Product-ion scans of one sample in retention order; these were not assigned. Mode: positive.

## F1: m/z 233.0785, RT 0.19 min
mz = [158.9277,84.9601,140.9170,176.9380,194.9493,186.9221,214.9160,130.9340,102.9701,204.9327,112.9221,198.9405,216.9498,170.9321]
ab = [100,75,44,32,16,9,8,8,7,5,5,4,4,4]

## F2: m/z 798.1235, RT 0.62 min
mz = [177.1022,160.0757,159.0910,178.1064,161.0792,622.0294,130.0673,142.0633]
ab = [100,68,36,21,10,8,8,5]

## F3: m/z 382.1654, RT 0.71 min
mz = [202.0387,184.0280,220.0493,283.0968,156.0330,203.0430,174.0440,84.9598,301.1071,185.0308,138.0225,284.0991,221.0506,192.0547]
ab = [100,87,47,15,9,8,8,7,5,5,4,3,3,3]

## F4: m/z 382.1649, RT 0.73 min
mz = [202.0389,184.0284,220.0499,283.0951,174.0448,156.0343,185.0318,301.1078,203.0414,84.9610,138.0231,192.0540,221.0533]
ab = [100,86,44,16,13,12,8,6,6,5,4,3,3]

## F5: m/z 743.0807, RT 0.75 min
mz = [644.0099,122.0579,645.0132,622.0220]
ab = [100,20,15,4]

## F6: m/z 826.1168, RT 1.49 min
mz = [622.0295,188.0709,205.0979,623.0290,189.0748,621.9562,206.1027,622.9702]
ab = [100,28,14,10,7,3,3,3]

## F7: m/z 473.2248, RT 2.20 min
mz = [223.0719,195.0755,224.0743,116.0719,294.1469,161.0720,295.1492,322.1350,323.1455,122.0592,166.0499,196.0821,167.0819,213.0867]
ab = [100,62,17,13,12,9,7,7,6,5,5,4,4,4]

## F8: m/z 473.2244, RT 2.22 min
mz = [223.0710,195.0769,116.0704,224.0755,322.1420,294.1412,213.0878,196.0805,323.1404,161.0702,166.0505,149.0707,70.0650,167.0828]
ab = [100,55,15,12,10,8,4,4,4,4,3,3,2,2]

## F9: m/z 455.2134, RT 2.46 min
mz = [223.0714,195.0767,224.0749,116.0706,196.0806,294.1435,322.1385,232.1426,295.1469,122.0602,213.0883,167.0814,179.0809,166.0486]
ab = [100,78,15,11,10,8,6,3,3,3,3,2,2,2]

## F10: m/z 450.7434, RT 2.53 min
mz = [223.0712,195.0760,116.0700,213.0883,294.1476,153.0995,322.1408,129.0985,232.1449,187.1130,110.0690,199.1050,86.0972,187.1422]
ab = [100,55,14,12,10,9,8,7,7,6,5,5,5,5]

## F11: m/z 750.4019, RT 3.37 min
mz = [490.2482,371.1908,187.1077,491.2592,272.1237,353.1807,254.1151,750.4048,354.1891,173.0897,157.1002,288.1540,185.0908,343.1969]
ab = [100,34,32,30,28,28,23,20,16,15,13,13,12,12]

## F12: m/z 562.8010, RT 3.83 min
mz = [215.1392,216.1412,70.0658,183.1499,259.1009,120.0833,155.0462,217.0803,241.0918,86.0961,269.1263,316.1486,370.1310,311.1735]
ab = [100,16,11,10,6,6,6,6,5,5,5,5,5,5]

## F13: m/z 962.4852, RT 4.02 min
mz = [962.4816,732.3188,342.1312,671.3612,845.3970,441.1982,733.3248,429.1606,758.4027,714.3051,554.2871,292.1334,528.2328,672.3609]
ab = [100,90,84,55,54,38,35,28,21,21,21,18,17,17]

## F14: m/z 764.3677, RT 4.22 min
mz = [302.1504,729.3334,488.2248,400.1979,303.1515,699.3287,130.0627,242.1172,730.3398,299.1321,428.1981,284.0892,373.1304,256.1454]
ab = [100,19,14,13,11,11,10,9,9,8,7,7,6,6]

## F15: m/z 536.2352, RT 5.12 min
mz = [536.2345,464.2436,533.3420]
ab = [100,8,5]

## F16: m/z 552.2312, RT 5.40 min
mz = [511.2048,529.2155,413.2363,493.1942,395.2265,547.2253,530.2173,431.2493,414.2418,494.1963,512.2077,396.2293,449.2573,432.2460]
ab = [100,84,71,62,61,27,25,25,25,20,19,19,14,11]

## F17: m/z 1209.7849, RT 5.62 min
mz = [819.5090,820.5134,821.5212,817.4952,822.5266,818.4991,435.2518,823.5071,824.5002,1209.7866,465.2527,413.2668]
ab = [100,49,24,8,7,4,3,2,2,2,1,1]

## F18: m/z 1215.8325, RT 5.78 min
mz = [435.2489,825.5256,821.5182,820.5120,819.5081,826.5272,822.5195,436.2533,823.5100,827.5301,824.5065,413.2653,805.5208,838.5188]
ab = [100,97,89,85,55,49,41,29,23,15,12,6,6,4]

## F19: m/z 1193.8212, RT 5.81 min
mz = [413.2668,414.2705,803.5427,804.5469,605.3965,605.8982,415.2728,431.2774,606.3994,805.5491,432.2805]
ab = [100,26,15,8,7,6,4,3,3,2,1]

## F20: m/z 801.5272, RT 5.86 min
mz = [411.2507,412.2542,413.2632,414.2688,429.2612]
ab = [100,28,10,2,2]

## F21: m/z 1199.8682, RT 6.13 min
mz = [415.2824,416.2861,413.2667,807.5747,433.2929,808.5778,414.2700,434.2967,417.2890,809.5819,357.2798,608.4188,608.9205]
ab = [100,26,25,18,15,10,7,4,4,3,2,2,1]

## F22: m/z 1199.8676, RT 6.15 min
mz = [413.2667,415.2821,414.2701,416.2854,433.2947,807.5736,808.5756,805.5554,434.2955,417.2860,806.5579,809.5795]
ab = [100,58,32,14,9,8,4,3,2,2,2,1]

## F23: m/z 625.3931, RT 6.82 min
mz = [622.0294,623.0324,540.0066,625.3940,477.9904,558.0165,455.9872,475.9952,541.0094,393.9712,415.9699,413.9790,331.9532]
ab = [100,25,11,9,5,4,3,3,2,2,1,1,1]

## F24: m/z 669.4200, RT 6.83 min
mz = [669.4191,622.0339,621.9868]
ab = [100,14,4]

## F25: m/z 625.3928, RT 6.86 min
mz = [622.0289,623.0316,540.0065,477.9902,558.0186,475.9930,393.9713,455.9890,541.0064,331.9554,413.9782,415.9738,351.9605,625.3955]
ab = [100,25,11,5,3,3,3,3,2,2,2,1,1,1]

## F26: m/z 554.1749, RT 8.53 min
mz = [551.6312,355.0732,223.0631,552.6323,299.0604,225.0439,550.6296,285.0105,356.0732,357.0699,311.2925,281.0538,199.1298,267.0029]
ab = [100,60,46,34,30,28,24,22,21,16,14,13,11,11]

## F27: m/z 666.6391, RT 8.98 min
mz = [311.2944,312.2969,666.6432,309.2802,391.3045,171.0119,121.0141,283.2672,310.2848,664.6401,137.0110]
ab = [100,36,23,10,10,7,6,6,5,5,4]

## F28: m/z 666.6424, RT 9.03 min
mz = [311.2951,309.2779,312.2975,666.6431,664.4290,664.9349,283.2661,137.0086,155.0185,310.2769,171.0117,121.0136]
ab = [100,15,14,14,8,7,7,5,5,5,4,4]

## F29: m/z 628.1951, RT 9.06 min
mz = [355.0704,223.0641,299.0627,356.0695,285.0093,357.0676,359.0298,341.0186,225.0454,266.9984,371.1021,300.0638,281.0509,224.0641]
ab = [100,54,47,36,33,22,17,17,17,17,16,14,12,12]

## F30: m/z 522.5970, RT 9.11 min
mz = [522.5989,190.9027]
ab = [100,5]

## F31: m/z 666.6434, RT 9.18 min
mz = [311.2938,666.6394,312.2984,309.2819,184.8895,285.8102,644.5870,283.2624,302.8233]
ab = [100,25,22,12,8,6,6,6,5]

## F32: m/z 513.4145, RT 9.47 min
mz = [513.4148,256.2641,284.8125,184.8858]
ab = [100,8,6,5]

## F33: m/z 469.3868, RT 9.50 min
mz = [469.3870,166.1239,466.5324,162.9074,284.8126]
ab = [100,15,7,6,5]

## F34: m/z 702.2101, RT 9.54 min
mz = [355.0711,223.0638,359.0291,299.0623,356.0704,429.0871,371.1024,285.0107,341.0176,281.0504,357.0674,300.0640,225.0414,360.0281]
ab = [100,41,39,39,37,33,28,26,25,21,20,14,13,12]

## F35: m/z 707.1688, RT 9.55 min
mz = [707.1689,357.0672,356.0719,361.0261,355.0687,285.0118,223.0692,359.0266,358.0668,431.0823,299.0640,287.0058,281.0484,430.0865]
ab = [100,6,4,4,3,3,2,2,2,2,2,2,2,2]

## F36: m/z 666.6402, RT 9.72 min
mz = [311.2958,666.6381,312.2954,309.2801,664.6155,284.8149,283.2654,359.0312,355.0759,663.4390,161.1342]
ab = [100,22,15,14,8,8,7,6,5,4,4]

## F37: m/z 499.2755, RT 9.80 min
mz = [499.2747,497.3842,284.8133,162.9075]
ab = [100,10,6,5]

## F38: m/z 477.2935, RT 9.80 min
mz = [253.0433,309.1045,365.1658,310.1098,254.0484,147.1193,461.2560,271.0464,366.1754,327.1143,307.1137,255.0507,148.1211]
ab = [100,59,28,17,16,9,9,8,8,8,5,4,4]

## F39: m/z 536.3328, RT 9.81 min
mz = [365.1677,309.1050,282.2792,253.0415,499.2741,366.1722,283.2834,281.2991,421.2267,299.3062,500.2818,310.1109,383.1864,327.1204]
ab = [100,88,69,51,32,27,21,19,17,17,11,10,7,7]

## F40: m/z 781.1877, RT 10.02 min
mz = [781.1880,357.0674,355.0700,299.0653,356.0717,431.0871,359.0305,223.0639,358.0737,373.1003,361.0247,281.0531,430.0859,301.0594]
ab = [100,12,8,7,6,5,4,4,4,4,3,3,3,3]

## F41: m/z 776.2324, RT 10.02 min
mz = [355.0705,299.0621,356.0727,371.1021,359.0284,223.0638,429.0885,357.0693,281.0526,341.0194,297.0800,285.0107,360.0283,225.0431]
ab = [100,48,37,36,34,26,23,22,20,15,14,13,12,12]

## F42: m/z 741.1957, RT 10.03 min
mz = [299.0616,359.0274,281.0518,300.0653,415.0352,147.0646,239.0956,225.0422,221.0866,167.0554,341.0202,355.0694,149.0446,361.0291]
ab = [100,64,62,30,26,25,25,24,24,23,22,21,18,18]

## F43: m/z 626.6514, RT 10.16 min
mz = [623.0322,624.0333,541.0110,625.0356,542.0078,190.9013,393.9663,623.9755,478.9951,476.9917,191.8999,331.9546,289.9415,540.0141]
ab = [100,71,14,9,7,6,6,5,5,4,4,4,3,3]

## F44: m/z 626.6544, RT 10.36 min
mz = [623.0299,624.0341,541.0074,625.0307,190.9035,540.0116,542.0043,559.0195,289.9404,477.9871,299.0581,297.2861,351.9654,416.9783]
ab = [100,73,14,10,9,7,5,5,5,4,4,3,3,3]

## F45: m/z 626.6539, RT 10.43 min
mz = [623.0334,624.0339,541.0086,625.0399,190.9037,478.9859,542.0128,394.9747,477.9836,331.9508,540.0075,191.9010,559.0328,416.9752]
ab = [100,87,17,14,13,9,9,8,7,6,6,6,5,5]

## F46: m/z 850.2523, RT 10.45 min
mz = [355.0704,356.0706,371.1014,223.0633,429.0893,299.0627,359.0291,357.0684,285.0099,281.0504,372.1004,445.1180,341.0186,373.0987]
ab = [100,40,30,28,25,25,21,20,16,14,14,12,10,9]

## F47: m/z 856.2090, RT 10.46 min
mz = [856.2056,357.0694,355.0669,356.0661,361.0254,299.0609,359.0283,373.0955,359.0678,223.0632,358.0641,300.0640,285.0072,360.0340]
ab = [100,25,24,17,12,11,10,10,8,8,8,7,7,7]

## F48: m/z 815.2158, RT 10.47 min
mz = [355.0694,299.0601,239.0970,356.0710,221.0854,357.0684,149.0451,359.0312,167.0573,415.0428,300.0639,281.0499,285.0110,416.0359]
ab = [100,56,48,33,30,27,27,22,20,18,17,15,12,12]

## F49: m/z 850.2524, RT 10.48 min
mz = [355.0700,371.1027,356.0710,359.0295,299.0619,223.0633,429.0889,357.0706,281.0517,285.0097,372.1015,445.1199,341.0163,300.0611]
ab = [100,34,33,31,29,19,19,16,14,13,11,11,10,9]

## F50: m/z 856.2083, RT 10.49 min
mz = [856.2051,356.0713,301.0647,357.0677,355.0703,361.0231,300.0592,299.0657,431.0870,360.0262,374.1050,359.0314,223.0667,287.0030]
ab = [100,15,14,11,11,11,10,9,8,8,7,6,6,6]

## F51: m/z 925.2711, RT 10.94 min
mz = [355.0712,371.1008,359.0297,429.0888,356.0728,299.0633,922.0162,357.0668,372.1026,341.0172,285.0097,223.0644,445.1241,281.0513]
ab = [100,50,37,36,33,31,30,27,19,17,17,17,16,16]

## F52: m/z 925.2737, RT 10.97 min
mz = [355.0708,922.0111,359.0272,356.0719,371.1015,429.0899,299.0617,445.1188,281.0522,223.0642,297.0825,341.0154,357.0722,923.0231]
ab = [100,58,42,38,33,33,32,22,16,16,13,13,13,13]

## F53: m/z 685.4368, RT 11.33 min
mz = [685.4377,685.2882]
ab = [100,1]

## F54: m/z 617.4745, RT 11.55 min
mz = [559.5193,560.5232,540.0067,477.9914,558.0142,615.5746,561.5236,455.9914,475.9913,457.9830,393.9721,353.9580,413.9772,559.4387]
ab = [100,34,24,16,13,8,5,5,5,3,3,3,3,3]

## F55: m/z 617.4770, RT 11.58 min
mz = [559.5185,560.5203,540.0042,615.5734,561.5293,393.9788,455.9898,413.9801,477.9870,415.9731,475.9885,558.0178,331.9527,615.4587]
ab = [100,30,11,6,5,4,4,3,3,3,3,2,2,2]

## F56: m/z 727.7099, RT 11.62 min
mz = [727.7074,685.4332,686.4369,725.6046,421.2353,226.9565]
ab = [100,30,12,5,5,4]

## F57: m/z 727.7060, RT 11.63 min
mz = [727.7064,685.4367,686.4413,226.9538,256.9584]
ab = [100,30,13,5,4]

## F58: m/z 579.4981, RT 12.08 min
mz = [579.4964,216.9226,184.8785,107.9662,576.4157,208.8912]
ab = [100,11,7,7,6,5]

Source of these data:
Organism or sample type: Acinonyx jubatus
Mass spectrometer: maXis
Sample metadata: time: day 1 of diet change; material: feces; health: healthy
Project: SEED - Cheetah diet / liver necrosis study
